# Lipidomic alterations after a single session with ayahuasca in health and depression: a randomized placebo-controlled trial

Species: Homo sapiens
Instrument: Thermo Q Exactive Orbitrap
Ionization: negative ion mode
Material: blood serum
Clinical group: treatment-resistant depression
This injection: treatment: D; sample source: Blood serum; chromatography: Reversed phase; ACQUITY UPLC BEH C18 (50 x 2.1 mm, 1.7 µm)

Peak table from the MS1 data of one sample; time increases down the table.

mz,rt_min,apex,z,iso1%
119.035,0.94,3.3e5,-,-
101.024,0.94,2.0e5,-,-
131.035,0.94,1.3e5,-,-
279.039,0.94,1.2e5,-,-
397.931,0.94,1.2e5,-,-
149.045,0.94,9.2e4,-,-
243.062,0.94,8.2e4,-,-
285.207,0.94,7.7e4,-,-
337.909,0.94,6.9e4,-,-
113.024,0.95,3.2e5,-,-
239.077,0.95,3.1e5,-,-
143.035,0.95,3.0e5,-,-
223.082,0.95,2.6e5,-,-
199.038,0.95,1.4e5,-,-
297.008,0.95,1.3e5,-,-
987.601,0.95,1.0e5,-,-
306.058,0.95,8.9e4,-,-
124.007,0.97,3.1e5,-,-
221.067,0.97,8.4e4,-,-
331.176,0.97,8.2e4,-,-
327.000,0.97,8.2e4,-,-
666.060,0.98,2.5e5,1,49
306.026,0.98,1.8e5,-,-
163.061,0.98,1.1e5,-,-
391.285,0.98,1.1e5,-,-
345.015,0.98,9.7e4,-,-
195.086,0.98,8.8e4,-,-
345.155,0.98,7.9e4,-,-
236.992,0.98,7.7e4,-,-
111.020,0.98,7.4e4,-,-
135.031,0.99,1.4e5,-,-
284.990,0.99,7.5e4,-,-
358.945,1.00,2.8e5,-,-
181.072,1.00,1.9e5,-,-
467.192,1.00,1.6e5,-,-
169.123,1.00,1.2e5,-,-
241.181,1.00,1.1e5,-,-
317.160,1.00,9.9e4,-,-
156.951,1.00,9.8e4,-,-
300.912,1.00,9.4e4,-,-
379.156,1.00,8.5e4,-,-
357.192,1.00,6.9e4,-,-
151.040,1.02,3.9e5,-,-
217.048,1.02,2.0e5,-,-
136.017,1.02,1.6e5,-,-
283.119,1.02,1.1e5,-,-
213.113,1.02,7.5e4,-,-
375.181,1.03,3.8e5,1,26
309.174,1.03,1.5e5,-,-
125.900,1.03,1.2e5,-,-
517.205,1.03,9.4e4,-,-
343.139,1.03,8.0e4,-,-
433.208,1.03,7.7e4,-,-
333.111,1.04,3.3e5,1,22
487.306,1.04,1.6e5,-,-
301.144,1.04,9.6e4,-,-
359.171,1.04,9.4e4,-,-
239.096,1.04,7.5e4,-,-
357.155,1.05,3.1e5,-,-
277.108,1.05,2.8e5,-,-
463.303,1.05,2.3e5,-,-
140.972,1.05,2.1e5,-,-
141.063,1.05,2.0e5,-,-
514.324,1.05,1.8e5,-,-
443.260,1.05,1.4e5,-,-
556.856,1.05,1.3e5,-,-
334.993,1.05,9.8e4,-,-
213.056,1.05,7.6e4,-,-
389.182,1.05,6.9e4,-,-
393.171,1.07,1.2e5,-,-
287.044,1.07,9.3e4,-,-
616.823,1.07,8.2e4,-,-
259.155,1.07,7.3e4,-,-
225.113,1.07,7.3e4,-,-
180.067,1.08,3.6e5,-,-
278.000,1.08,2.5e5,-,-
421.223,1.08,1.0e5,-,-
165.041,1.08,8.8e4,-,-
417.192,1.08,8.3e4,-,-
463.197,1.09,2.0e5,1,33
307.993,1.09,1.8e5,-,-
396.146,1.09,1.5e5,-,-
316.924,1.09,1.5e5,-,-
343.235,1.09,1.1e5,-,-
153.092,1.09,7.4e4,-,-
329.160,1.09,7.3e4,-,-
241.056,1.09,6.8e4,-,-
319.191,1.10,1.2e5,-,-
512.838,1.10,1.0e5,-,-
229.144,1.10,9.2e4,-,-
285.086,1.10,8.8e4,-,-
449.098,1.10,8.7e4,-,-
346.209,1.12,2.7e5,-,-
769.336,1.12,2.0e5,1,54
459.283,1.12,9.7e4,-,-
123.056,1.12,7.2e4,-,-
235.921,1.12,7.0e4,-,-
796.356,1.13,3.2e5,1,43
352.949,1.13,1.3e5,-,-
165.075,1.13,7.3e4,-,-
173.045,1.13,7.1e4,-,-
150.002,1.14,3.9e5,-,-
491.228,1.14,3.8e5,1,39
116.072,1.14,3.2e5,-,-
391.285,1.14,2.2e5,1,39
212.090,1.14,1.8e5,-,-
246.075,1.14,9.9e4,-,-
176.984,1.14,6.9e4,-,-
147.963,1.15,1.8e5,-,-
271.228,1.15,1.1e5,-,-
183.005,1.15,8.7e4,-,-
164.072,1.17,4.7e5,-,-
144.028,1.17,1.8e5,-,-
487.313,1.17,1.7e5,-,-
146.971,1.17,1.5e5,-,-
172.966,1.17,1.0e5,-,-
436.858,1.17,1.0e5,-,-
321.220,1.17,9.1e4,-,-
537.347,1.17,7.0e4,-,-
357.974,1.17,7.0e4,-,-
198.075,1.18,1.1e5,-,-
838.365,1.18,1.0e5,-,-
463.269,1.18,8.9e4,-,-
835.391,1.19,3.1e5,1,50
114.056,1.19,1.7e5,-,-
490.288,1.19,1.4e5,-,-
410.162,1.19,1.3e5,-,-
407.187,1.20,1.4e5,-,-
505.245,1.20,9.5e4,-,-
197.155,1.20,9.4e4,-,-
533.239,1.20,9.3e4,-,-
293.946,1.20,7.5e4,-,-
146.972,1.21,1.4e5,-,-
146.960,1.23,1.1e5,-,-
145.062,1.24,4.4e5,-,-
230.039,1.24,1.8e5,-,-
477.249,1.24,1.4e5,-,-
495.179,1.24,8.8e4,-,-
141.011,1.25,3.9e5,-,-
695.299,1.25,3.0e5,1,40
227.065,1.25,1.2e5,-,-
275.971,1.25,9.2e4,-,-
172.950,1.25,9.0e4,-,-
381.032,1.25,7.4e4,-,-
659.322,1.26,7.0e4,-,-
494.828,1.28,9.1e4,-,-
314.873,1.29,1.0e5,-,-
223.170,1.29,8.8e4,-,-
382.941,1.30,7.1e4,-,-
140.973,1.31,1.7e5,-,-
736.138,1.31,1.7e5,1,63
519.260,1.31,9.1e4,-,-
337.205,1.31,7.9e4,-,-
631.392,1.33,1.4e5,1,29
355.978,1.34,4.0e5,-,-
144.028,1.34,1.9e5,-,-
146.972,1.34,1.3e5,-,-
238.994,1.36,1.9e5,-,-
764.329,1.36,1.4e5,-,-
172.950,1.36,8.2e4,-,-
761.354,1.38,3.8e5,1,49
403.000,1.38,1.2e5,-,-
408.879,1.38,1.0e5,-,-
374.920,1.38,8.0e4,-,-
203.029,1.38,7.9e4,-,-
270.935,1.39,2.4e5,-,-
412.905,1.39,2.0e5,-,-
330.902,1.39,1.8e5,-,-
430.861,1.39,1.1e5,-,-
270.926,1.39,7.1e4,-,-
320.997,1.40,2.7e5,-,-
142.975,1.40,1.2e5,-,-
494.908,1.40,8.6e4,-,-
172.965,1.40,8.4e4,-,-
765.331,1.40,8.2e4,-,-
341.196,1.40,7.8e4,-,-
339.290,1.40,7.4e4,-,-
625.164,1.41,1.5e5,-,-
352.938,1.41,1.4e5,-,-
200.174,1.41,1.4e5,-,-
424.178,1.41,7.8e4,-,-
689.177,1.43,1.9e5,-,-
434.886,1.43,7.7e4,-,-
255.124,1.43,7.5e4,-,-
295.228,1.43,7.0e4,-,-
533.275,1.44,4.2e5,1,42
218.963,1.44,1.1e5,-,-
162.940,1.44,1.1e5,-,-
172.950,1.44,8.1e4,-,-
421.203,1.44,8.0e4,-,-
294.943,1.44,7.2e4,-,-
146.960,1.45,1.4e5,-,-
452.294,1.45,7.1e4,-,-
361.187,1.45,7.1e4,-,-
397.205,1.46,2.4e5,-,-
753.188,1.48,1.3e5,-,-
413.197,1.50,1.1e5,-,-
549.294,1.51,1.7e5,-,-
452.873,1.51,7.7e4,-,-
169.123,1.51,7.6e4,-,-
116.929,1.53,7.8e4,-,-
434.941,1.53,7.0e4,-,-
469.140,1.54,1.7e5,-,-
817.201,1.54,8.7e4,-,-
499.171,1.54,7.6e4,-,-
229.144,1.54,7.3e4,-,-
172.965,1.56,9.9e4,-,-
654.808,1.56,9.1e4,-,-
293.125,1.57,2.2e5,-,-
129.019,1.57,8.1e4,-,-
225.186,1.59,1.9e5,-,-
249.149,1.60,7.7e4,-,-
376.944,1.60,6.9e4,-,-
146.972,1.62,1.3e5,-,-
575.286,1.62,8.7e4,-,-
519.279,1.62,7.1e4,-,-
125.900,1.64,1.1e5,-,-
146.960,1.65,1.4e5,-,-
442.265,1.65,9.8e4,-,-
257.103,1.65,7.8e4,-,-
689.175,1.65,7.1e4,-,-
537.346,1.65,7.0e4,-,-
251.148,1.66,7.4e4,-,-
270.899,1.67,8.8e4,-,-
225.150,1.67,7.0e4,-,-
172.966,1.69,9.9e4,-,-
457.236,1.69,8.2e4,-,-
753.188,1.70,7.7e4,-,-
141.063,1.71,1.5e5,-,-
130.992,1.72,3.7e5,-,-
125.043,1.72,3.6e5,-,-
436.858,1.74,7.7e4,-,-
859.527,1.74,7.4e4,-,-
172.106,1.74,7.2e4,-,-
146.960,1.75,1.2e5,-,-
289.909,1.75,1.0e5,-,-
364.928,1.75,7.4e4,-,-
279.918,1.76,2.2e5,-,-
172.950,1.76,9.3e4,-,-
293.945,1.76,8.1e4,-,-
433.955,1.77,1.4e5,-,-
274.879,1.77,8.2e4,-,-
141.011,1.78,3.4e5,-,-
144.028,1.78,1.6e5,-,-
572.805,1.78,1.3e5,-,-
347.878,1.78,7.2e4,-,-
213.113,1.78,7.1e4,-,-
561.307,1.80,2.6e5,1,39
534.820,1.80,1.0e5,-,-
412.874,1.80,7.6e4,-,-
519.240,1.80,7.3e4,-,-
433.235,1.81,1.6e5,1,24
334.896,1.81,1.6e5,-,-
546.259,1.81,1.5e5,-,-
393.904,1.81,1.4e5,-,-
817.201,1.81,8.4e4,-,-
469.885,1.82,1.5e5,-,-
365.889,1.82,8.5e4,-,-
336.894,1.82,7.6e4,-,-
125.900,1.83,9.2e4,-,-
442.866,1.83,9.1e4,-,-
117.019,1.83,8.4e4,-,-
136.017,1.85,6.9e4,-,-
295.119,1.86,2.5e5,-,-
616.823,1.86,8.8e4,-,-
355.140,1.86,7.7e4,-,-
197.963,1.88,3.4e5,-,-
496.890,1.88,1.8e5,-,-
174.002,1.88,1.5e5,-,-
146.972,1.88,1.5e5,-,-
163.040,1.88,1.0e5,-,-
118.041,1.88,8.8e4,-,-
168.030,1.88,8.2e4,-,-
198.976,1.88,7.1e4,-,-
197.020,1.88,7.0e4,-,-
118.969,1.90,2.5e5,-,-
256.958,1.90,1.8e5,-,-
582.918,1.90,1.7e5,-,-
283.029,1.90,1.2e5,-,-
440.894,1.90,9.4e4,-,-
194.989,1.90,8.2e4,-,-
244.044,1.90,7.5e4,-,-
320.997,1.91,4.3e5,-,-
403.000,1.91,4.1e5,-,-
478.934,1.91,4.0e5,1,21
345.015,1.91,3.4e5,-,-
500.916,1.91,3.2e5,-,-
282.948,1.91,2.8e5,-,-
463.012,1.91,2.5e5,-,-
522.952,1.91,2.4e5,-,-
301.217,1.91,2.4e5,-,-
500.970,1.91,2.4e5,-,-
455.014,1.91,2.2e5,-,-
263.012,1.91,2.2e5,-,-
181.009,1.91,2.2e5,-,-
194.940,1.91,2.0e5,-,-
485.002,1.91,1.9e5,-,-
362.981,1.91,1.8e5,-,-
633.035,1.91,1.6e5,-,-
427.018,1.91,1.4e5,-,-
300.009,1.91,1.2e5,-,-
358.891,1.91,1.2e5,-,-
578.893,1.91,1.2e5,-,-
364.951,1.91,1.2e5,-,-
604.955,1.91,9.9e4,-,-
545.014,1.91,8.5e4,-,-
522.897,1.91,7.9e4,-,-
881.213,1.91,7.6e4,-,-
898.577,1.91,7.4e4,-,-
475.854,1.91,7.4e4,-,-
414.887,1.92,4.4e5,1,29
336.910,1.92,4.3e5,1,17
200.945,1.92,3.6e5,-,-
255.960,1.92,2.3e5,-,-
280.979,1.92,2.1e5,-,-
127.996,1.92,1.8e5,-,-
271.228,1.92,8.3e4,-,-
183.005,1.92,8.2e4,-,-
116.080,1.92,8.0e4,-,-
327.000,1.92,7.9e4,-,-
518.872,1.92,7.9e4,-,-
144.028,1.93,2.5e5,-,-
381.210,1.93,2.0e5,-,-
396.876,1.93,1.8e5,-,-
556.857,1.93,1.6e5,-,-
230.028,1.95,1.7e5,-,-
319.034,1.95,7.2e4,-,-
277.943,1.95,7.1e4,-,-
141.063,1.96,2.5e5,-,-
239.202,1.96,8.9e4,-,-
265.148,1.96,7.6e4,-,-
474.908,1.96,7.1e4,-,-
231.175,1.97,8.6e4,-,-
203.023,1.98,7.2e4,-,-
476.851,1.98,7.1e4,-,-
113.024,1.98,7.0e4,-,-
234.158,2.00,2.1e5,-,-
221.067,2.00,7.0e4,-,-
376.891,2.01,1.1e5,-,-
142.012,2.01,8.8e4,-,-
146.960,2.02,1.2e5,-,-
247.170,2.03,1.6e5,-,-
410.162,2.03,7.3e4,-,-
249.149,2.06,7.4e4,-,-
801.476,2.08,4.5e5,1,39
359.171,2.08,8.4e4,-,-
172.965,2.10,9.2e4,-,-
299.202,2.12,7.9e4,-,-
290.883,2.12,6.9e4,-,-
323.189,2.16,1.2e5,-,-
309.205,2.17,2.1e5,-,-
123.056,2.17,7.1e4,-,-
352.949,2.18,1.3e5,-,-
172.950,2.18,8.4e4,-,-
274.972,2.19,4.2e5,-,-
168.999,2.19,7.3e4,-,-
332.884,2.21,1.4e5,-,-
293.945,2.21,1.0e5,-,-
186.113,2.21,7.6e4,-,-
285.207,2.21,7.2e4,-,-
117.019,2.22,8.0e4,-,-
409.236,2.23,1.5e5,-,-
146.972,2.23,1.4e5,-,-
172.966,2.24,8.8e4,-,-
141.011,2.26,2.9e5,-,-
146.960,2.26,1.2e5,-,-
125.900,2.27,8.1e4,-,-
158.989,2.29,2.4e5,-,-
330.902,2.30,1.5e5,-,-
270.935,2.30,1.2e5,-,-
430.860,2.30,9.6e4,-,-
408.879,2.30,8.3e4,-,-
589.338,2.32,9.4e4,-,-
116.080,2.34,7.8e4,-,-
331.176,2.34,7.7e4,-,-
334.938,2.37,7.5e4,-,-
300.009,2.39,7.8e4,-,-
146.972,2.40,1.3e5,-,-
335.220,2.44,9.5e4,-,-
654.808,2.44,9.2e4,-,-
146.960,2.45,1.2e5,-,-
146.961,2.45,1.0e5,-,-
172.950,2.45,8.4e4,-,-
141.011,2.50,3.1e5,-,-
249.150,2.50,7.1e4,-,-
241.144,2.55,1.0e5,-,-
334.993,2.55,8.8e4,-,-
141.063,2.56,1.3e5,-,-
401.218,2.56,7.5e4,-,-
371.170,2.56,7.2e4,-,-
375.894,2.58,2.1e5,-,-
436.858,2.58,8.9e4,-,-
339.290,2.58,8.7e4,-,-
172.966,2.59,8.8e4,-,-
508.812,2.61,1.4e5,1,38
229.108,2.61,7.6e4,-,-
399.221,2.61,7.5e4,-,-
534.820,2.63,1.0e5,-,-
172.950,2.63,8.6e4,-,-
125.900,2.63,7.3e4,-,-
